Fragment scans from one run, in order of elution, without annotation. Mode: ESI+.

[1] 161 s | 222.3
Strong, over 25%	147.2	161.2	176.3	204.3	222.3
Medium, 5 to 25%	112.1	148.2	178.3	189.3	222.4	222.4
Weak, up to 5%	58.1	91.1	119.2	130.1	158.1	160.2

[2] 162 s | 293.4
Strong, over 25%	97.1	127.2	139.2	187.2	219.3
Medium, 5 to 25%	69.1	71.1	81.1	85.1	99.1	109.1	141.2	169.2	173.5	228.3	233.2	243.3	247.3	251.2	264.4	278.4	278.5

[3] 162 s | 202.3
Strong, over 25%	83.1	86.1	110.2	111.2	128.2	152.2	202.3
Medium, 5 to 25%	55.1	59.1	82.1	84.1	100.2	142.2	170.2	184.3	202.3
Weak, up to 5%	56.0	69.1	111.2	114.1	141.8

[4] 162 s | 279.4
Strong, over 25%	219.3	279.4	279.4
Medium, 5 to 25%	149.2	201.2	216.1	247.4	261.4	279.4
Weak, up to 5%	57.1	69.1	172.1	173.2	173.5	188.3	201.3	203.3	219.3	220.3	229.3	235.4	262.4

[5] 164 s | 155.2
Strong, over 25%	81.2	95.1	109.2	127.2
Medium, 5 to 25%	67.1	73.0	79.1	83.1	85.1	91.0	114.1	132.1	155.2
Weak, up to 5%	55.1	114.2	155.3

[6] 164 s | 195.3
Strong, over 25%	89.1	110.1	114.1	138.2	195.3	195.3	195.3	195.3	195.3	195.4
Medium, 5 to 25%	73.0	79.1	107.2	113.1	133.2	135.2	135.2	135.3	149.2	154.1	195.3	195.3

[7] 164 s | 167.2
Strong, over 25%	85.0
Medium, 5 to 25%	57.0	79.1	103.1	107.2	121.1	121.2	139.2	144.1	149.2	167.2	167.3	167.3
Weak, up to 5%	57.1	81.2	91.1	93.2	95.1	107.2	109.2	126.1	167.2

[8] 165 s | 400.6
Strong, over 25%	155.2	173.2
Medium, 5 to 25%	83.1	85.1	87.1	99.1	101.2	111.2	131.2	145.2	169.2	173.5	173.5	319.4	319.4	337.4	337.5	347.5	365.4	365.5	383.5	400.5

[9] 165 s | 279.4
Strong, over 25%	219.3	279.4	279.4
Medium, 5 to 25%	149.2	234.2	247.4	261.4	279.4
Weak, up to 5%	69.1	119.2	172.1	173.5	188.3	201.3	216.1	216.1	219.3	220.3	234.3	235.4	261.3	262.4

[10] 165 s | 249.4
Strong, over 25%	231.4	249.4
Medium, 5 to 25%	231.3	249.3	249.4
Weak, up to 5%	59.1	85.0	126.1	127.2	138.2	144.1	163.2	173.5	173.5	185.2	189.3	203.3	204.3	209.2	217.3	232.3	249.3

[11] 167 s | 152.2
Strong, over 25%	152.2
Medium, 5 to 25%	110.2	124.2	152.3
Weak, up to 5%	57.0	85.6	96.1	96.2	97.1	97.1	106.1	109.2	116.1	122.1	129.1	134.1	137.2	152.2

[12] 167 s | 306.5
Strong, over 25%	59.1	81.2	123.2	123.2	137.2	173.5	175.3	209.3	227.2	231.3	249.4	263.4	290.4	291.4	291.4
Medium, 5 to 25%	95.2	164.3	268.1

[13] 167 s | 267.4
Strong, over 25%	124.2	222.4	235.4	267.4	267.4
Medium, 5 to 25%	112.2	146.8	166.3	179.3	190.3	207.3	207.4	221.3	227.2	231.3	235.3	249.4	250.4
Weak, up to 5%	69.1	127.2	185.2

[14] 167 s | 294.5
Strong, over 25%	294.5
Medium, 5 to 25%	230.2	277.4	294.4	294.5
Weak, up to 5%	59.0	70.1	120.2	166.3	173.5	212.2	231.3	234.4	248.4	253.4	263.4	276.4	276.4	276.4

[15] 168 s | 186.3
Strong, over 25%	111.2	137.2	168.3	186.3
Medium, 5 to 25%	55.1	57.1	81.2	85.0	85.1	93.2	109.2	113.2	126.2	126.2	155.2	168.2	186.3	186.3
Weak, up to 5%	58.1	69.1	86.0

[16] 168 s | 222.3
Strong, over 25%	93.2	114.1	132.1	142.1	160.1	165.2
Medium, 5 to 25%	57.0	58.1	60.1	73.0	79.1	91.0	91.1	119.2	121.2	155.1	156.1	173.5	178.1	183.2	201.2	206.3

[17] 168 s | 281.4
Strong, over 25%	245.4	263.4	281.4
Medium, 5 to 25%	136.2	173.5	263.4	264.4	281.4	281.5
Weak, up to 5%	85.1	123.2	124.2	147.2	162.2	165.2	176.3	190.3	212.2	217.2	221.3	281.3

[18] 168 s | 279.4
Strong, over 25%	219.3	279.4	279.4
Medium, 5 to 25%	149.2	172.1	201.2	216.1	247.4	261.4	279.4
Weak, up to 5%	57.1	69.1	93.2	145.2	159.3	188.3	216.2	216.3	219.3	220.3	261.3	262.4

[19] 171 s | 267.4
Strong, over 25%	124.2	190.3	222.4	235.4	267.4	267.4
Medium, 5 to 25%	95.2	96.2	112.2	162.3	173.5	207.3	207.4	235.3	249.4	250.3	250.4
Weak, up to 5%	69.1	85.1

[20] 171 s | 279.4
Strong, over 25%	219.3	279.4	279.4
Medium, 5 to 25%	149.2	172.1	173.5	234.2	247.4	261.4	279.4
Weak, up to 5%	57.1	97.1	109.2	173.5	179.3	216.1	216.3	219.3	219.3	220.3	233.4	261.3

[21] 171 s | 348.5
Strong, over 25%	173.5	207.3	316.5	348.5	348.5	348.6
Medium, 5 to 25%	60.1	69.1	85.1	88.2	98.2	130.2	147.2	169.2	179.2	193.2	224.3	284.4	331.5	348.5	348.5
Weak, up to 5%	71.1

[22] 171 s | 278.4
Strong, over 25%	219.3	278.4	278.5
Medium, 5 to 25%	149.2	201.2	214.1	232.4	260.4	278.5
Weak, up to 5%	126.2	146.8	155.1	158.2	204.3	214.2	214.2	218.3	246.4	247.4	260.4	261.4	278.4

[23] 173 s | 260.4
Strong, over 25%	260.4
Medium, 5 to 25%	96.2	149.2	155.1	173.1	260.4
Weak, up to 5%	83.1	137.1	165.3	173.1	173.5	186.3	191.2	196.2	196.2	202.1	215.3	229.3	242.4	243.4	260.3	260.4

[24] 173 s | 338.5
Strong, over 25%	338.5	338.5
Medium, 5 to 25%	127.2	215.3	249.3	293.4	321.4	321.5	338.5	338.6
Weak, up to 5%	69.9	97.2	141.2	146.8	146.9	218.3	229.3	277.4	307.4	320.4	320.5	322.4

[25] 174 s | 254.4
Strong, over 25%	198.3	254.4
Medium, 5 to 25%	254.4	254.4	254.5
Weak, up to 5%	85.0	87.1	91.1	107.2	153.9	164.3	173.5	180.3	180.3	185.9	191.2	194.3	195.3	222.3	236.4	236.4	243.3

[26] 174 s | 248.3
Strong, over 25%	202.3	230.3	248.3	248.4	248.4
Medium, 5 to 25%	69.1	71.1	86.2	115.2	173.5	173.5	175.2	186.3	230.3	248.4	248.4
Weak, up to 5%	85.0	121.1	172.2	225.1

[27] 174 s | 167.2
Strong, over 25%	85.0
Medium, 5 to 25%	57.0	79.1	93.2	103.1	107.2	121.1	149.2	167.2	167.3
Weak, up to 5%	57.1	105.2	107.2	109.2	121.2	125.2	126.1	139.2	144.1	149.2	167.2	167.3

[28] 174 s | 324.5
Strong, over 25%	324.5	324.5
Medium, 5 to 25%	115.2	173.5	243.2	279.4	293.4	307.4	308.4	324.4	324.5
Weak, up to 5%	69.1	97.2	118.9	218.3	243.3	275.4	306.4	306.5	324.4

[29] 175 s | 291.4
Strong, over 25%	232.3	273.4	291.4	291.5
Medium, 5 to 25%	105.1	146.8	173.5	229.4	245.4	247.4	250.3	251.3	274.4	291.4
Weak, up to 5%	97.2	146.8	146.9	187.3	202.3	204.3	231.3	259.4

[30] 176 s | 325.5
Strong, over 25%	307.4	325.5	325.5	325.5
Medium, 5 to 25%	93.1	147.2	173.5	174.1	209.3	220.3	243.2	262.4	275.4	279.4	289.4	293.4	307.5	308.4	308.4	325.6
Weak, up to 5%	106.1

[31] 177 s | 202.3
Strong, over 25%	85.1	107.2	121.2	149.2	167.2	185.3	202.3
Medium, 5 to 25%	55.1	79.1	93.2	100.2	110.2	125.2	128.2	139.2	142.2	202.3	202.4
Weak, up to 5%	85.0

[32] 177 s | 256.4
Strong, over 25%	89.1	133.2	239.4
Medium, 5 to 25%	177.3	182.3	256.4	256.4	256.4	256.5
Weak, up to 5%	133.0	151.2	173.5	195.3	238.4	256.4

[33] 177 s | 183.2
Strong, over 25%	114.1	132.1
Medium, 5 to 25%	57.0	73.0	81.2	87.1	91.0	95.2	119.1	123.2	127.2	142.1	151.2	155.1	160.1	183.3	183.3	183.3
Weak, up to 5%	67.1	93.2	105.2	166.2

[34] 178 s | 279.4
Strong, over 25%	219.3	279.4	279.4
Medium, 5 to 25%	149.2	201.2	216.1	261.4	279.4
Weak, up to 5%	57.1	85.1	127.2	172.1	174.3	177.3	202.3	219.3	220.3	220.3	233.4	247.4	248.3	262.4

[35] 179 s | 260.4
Strong, over 25%	260.4
Medium, 5 to 25%	96.2	149.2	173.1	173.5	191.2	196.2	218.3	243.4	260.4
Weak, up to 5%	59.1	126.2	155.1	165.3	183.3	191.1	200.3	214.2	215.3	229.3	242.4	260.4

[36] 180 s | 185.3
Strong, over 25%	85.0	103.1
Medium, 5 to 25%	55.1	79.1	85.1	93.2	97.2	107.2	121.1	121.2	125.2	126.1	144.1	149.2
Weak, up to 5%	81.2	83.1	107.2	111.2	118.1	139.2	149.2	167.3

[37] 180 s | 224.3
Strong, over 25%	93.2	114.1	132.1	142.1	160.1	165.2	224.4	224.4
Medium, 5 to 25%	57.0	58.1	60.1	73.0	79.1	91.0	91.1	121.2	155.1	156.1	178.1	201.2	206.3	224.3

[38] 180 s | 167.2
Strong, over 25%	85.0	103.1
Medium, 5 to 25%	57.0	79.1	93.2	107.2	109.2	121.1	121.2	126.1	139.2	149.2	167.2	167.2	167.3
Weak, up to 5%	55.1	57.1	107.2	135.2	149.2	167.2	167.3

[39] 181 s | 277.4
Strong, over 25%	277.4	277.4	277.4
Medium, 5 to 25%	99.1	126.2	139.2	161.2	168.2	173.1	173.5	214.1	214.2	217.3	231.3	259.4
Weak, up to 5%	119.1	196.2	214.2	214.2	233.4	254.1	277.4

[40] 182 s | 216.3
Strong, over 25%	97.2	125.2	184.3	216.3	216.4
Medium, 5 to 25%	69.1	81.1	93.0	100.2	112.2	114.2	124.2	134.1	140.2	142.2	152.1	156.3	166.3	173.5	216.3	216.4

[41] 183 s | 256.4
Strong, over 25%	89.1	133.2	239.4
Medium, 5 to 25%	151.2	177.3	256.4	256.4
Weak, up to 5%	195.3	256.4	256.4	256.5

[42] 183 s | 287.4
Strong, over 25%	75.1	287.4
Medium, 5 to 25%	61.1	81.2	98.2	133.2	161.3	173.5	179.3	221.3	287.4	287.5
Weak, up to 5%	93.2	95.1	95.2	103.1	109.2	117.2	167.2	227.1	243.4

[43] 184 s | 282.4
Strong, over 25%	282.4	282.5
Medium, 5 to 25%	173.5	197.2	208.3	282.4	282.4
Weak, up to 5%	95.2	113.1	127.2	142.0	169.2	177.3	209.1	222.4	223.3	236.4	264.3	264.4	265.4	282.4	282.5

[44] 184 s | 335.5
Strong, over 25%	335.5	335.5	335.5
Medium, 5 to 25%	109.2	146.8	166.3	173.5	176.3	194.3	204.3	255.9	257.4	303.4	317.4	317.5	318.4	335.6	335.6
Weak, up to 5%	81.0	173.9	320.9

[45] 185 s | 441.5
Strong, over 25%	283.4	441.5
Medium, 5 to 25%	285.4	313.4
Weak, up to 5%	223.3	226.3	227.3	241.4	253.4	258.4	267.4	271.4	284.4	286.4	297.4	299.4	314.5	426.5

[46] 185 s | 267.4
Strong, over 25%	74.1	166.3	267.4	267.4	267.4
Medium, 5 to 25%	95.2	120.2	124.2	173.5	207.3	221.3	222.3	235.3	249.4	250.4	267.4

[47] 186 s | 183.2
Strong, over 25%	114.1	123.2	132.1
Medium, 5 to 25%	57.0	73.0	91.0	93.2	95.2	109.2	119.1	127.2	137.2	142.1	155.1	160.1	183.3	183.3
Weak, up to 5%	67.1	81.2	95.1	99.1	165.3

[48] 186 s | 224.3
Strong, over 25%	93.2	114.1	142.1	165.2	224.4	224.4
Medium, 5 to 25%	57.0	58.1	60.1	73.0	79.1	91.1	98.1	121.2	132.1	156.1	160.1	224.3
Weak, up to 5%	91.0	119.2	138.1	206.3

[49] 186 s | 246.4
Strong, over 25%	125.2	142.2	184.3	246.4
Medium, 5 to 25%	83.1	84.1	98.2	110.2	124.2	126.2	152.2	168.2	173.5	188.3	246.4	246.4
Weak, up to 5%	115.1	177.1

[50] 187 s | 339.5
Strong, over 25%	226.3	339.5
Medium, 5 to 25%	153.2	173.5	209.3	227.3	249.4	267.4	277.4	295.5	322.4	339.5	339.5
Weak, up to 5%	85.1	110.2	154.3	182.3	197.2	210.3	236.3	322.5

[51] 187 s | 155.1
Strong, over 25%	73.0	91.0	114.1	114.2	155.2
Medium, 5 to 25%	55.1	67.1	71.1	73.1	79.1	81.2	85.1	95.1	97.1	109.1	109.2	109.2	111.2	127.2	132.1	155.2	155.3

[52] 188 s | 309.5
Strong, over 25%	59.1	309.5	309.5
Medium, 5 to 25%	84.2	117.2	124.2	127.2	173.5	232.3	246.4	259.4	268.4	277.4	291.4	292.4	309.4	309.5
Weak, up to 5%	85.1	97.1	109.1	180.2	216.9

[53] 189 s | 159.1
Strong, over 25%	56.0	71.1	85.1	113.2	115.1	159.2
Medium, 5 to 25%	53.1	57.1	73.0	81.1	91.0	93.1	95.2	97.1	99.1	108.1	127.2	131.2	136.1	146.8	159.2	159.3

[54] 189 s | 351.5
Strong, over 25%	351.5	351.5
Medium, 5 to 25%	136.2	173.5	277.4	289.4	301.4	315.4	319.4	320.5	333.4	333.5	334.5	335.5	351.5	351.6
Weak, up to 5%	85.1	118.0	123.2	154.8	176.9	229.1

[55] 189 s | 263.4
Strong, over 25%	231.3	263.4	263.4
Medium, 5 to 25%	173.5	189.3	203.3	217.3	217.3	245.3	245.4	263.4
Weak, up to 5%	86.2	96.9	115.2	185.0	204.3	209.2	246.0	246.3	246.4	263.3	263.4

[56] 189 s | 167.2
Strong, over 25%	85.0	103.1
Medium, 5 to 25%	57.0	57.1	79.1	81.1	107.2	108.2	121.1	139.2	149.2	149.2	167.2	167.3	167.3
Weak, up to 5%	93.2	95.1	109.2	121.2	126.1	144.1	149.2

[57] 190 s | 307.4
Strong, over 25%	289.4	307.4	307.5
Medium, 5 to 25%	84.2	173.5	173.5	229.3	245.4	247.4	262.4	263.4	271.4	275.4	289.4	290.4	307.5
Weak, up to 5%	112.0	130.2	175.1	206.9	221.1	276.0

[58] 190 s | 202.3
Strong, over 25%	118.2	146.2	188.3
Medium, 5 to 25%	132.2	144.2	149.2	159.2	170.2	173.5
Weak, up to 5%	59.1	85.1	91.1	105.2	115.1	117.2	119.2	143.2	146.8	146.8	146.9	161.7	164.3

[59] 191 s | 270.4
Strong, over 25%	89.1	103.1	133.2	207.3	253.4	270.4	270.4
Medium, 5 to 25%	59.1	87.1	121.2	131.2	173.5	196.3	235.4	252.4	270.4	270.5
Weak, up to 5%	144.9	178.9

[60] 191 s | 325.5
Strong, over 25%	307.4	308.4	325.5	325.5	325.5
Medium, 5 to 25%	93.1	130.0	139.2	173.5	173.5	181.2	202.3	207.8	209.3	262.4	280.4	289.4	290.4	293.4	308.4	316.1	325.6

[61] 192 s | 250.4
Strong, over 25%	87.1	89.1	103.1	133.2
Medium, 5 to 25%	59.1	103.2	121.2	131.2	147.2	173.5	207.3	235.3
Weak, up to 5%	126.1	148.2	193.3	208.3	212.2	212.3	235.4

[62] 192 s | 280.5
Strong, over 25%	280.5
Medium, 5 to 25%	138.3	280.4	280.4	280.4
Weak, up to 5%	150.2	164.3	172.1	173.5	188.3	194.1	204.3	216.1	217.2	220.3	220.3	220.4	262.4	263.4	263.4	280.4	280.5

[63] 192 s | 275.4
Strong, over 25%	275.4
Medium, 5 to 25%	173.5	194.1	212.2	217.3	275.4
Weak, up to 5%	84.1	86.2	95.1	98.2	109.2	116.2	189.1	197.3	211.4	212.1	230.2	230.3	257.4	257.4	275.3	275.4

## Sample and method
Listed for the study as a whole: Synechococcus, environmental samples
Acquired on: Orbitrap ID-X
Material: marine dissolved organic matter
Method: Orbitrap ID-X, positive mode, MS2
Extract: PPL solid-phase extraction
Dataset: DOM Interlab-LCMS 2021 - lab13
MassIVE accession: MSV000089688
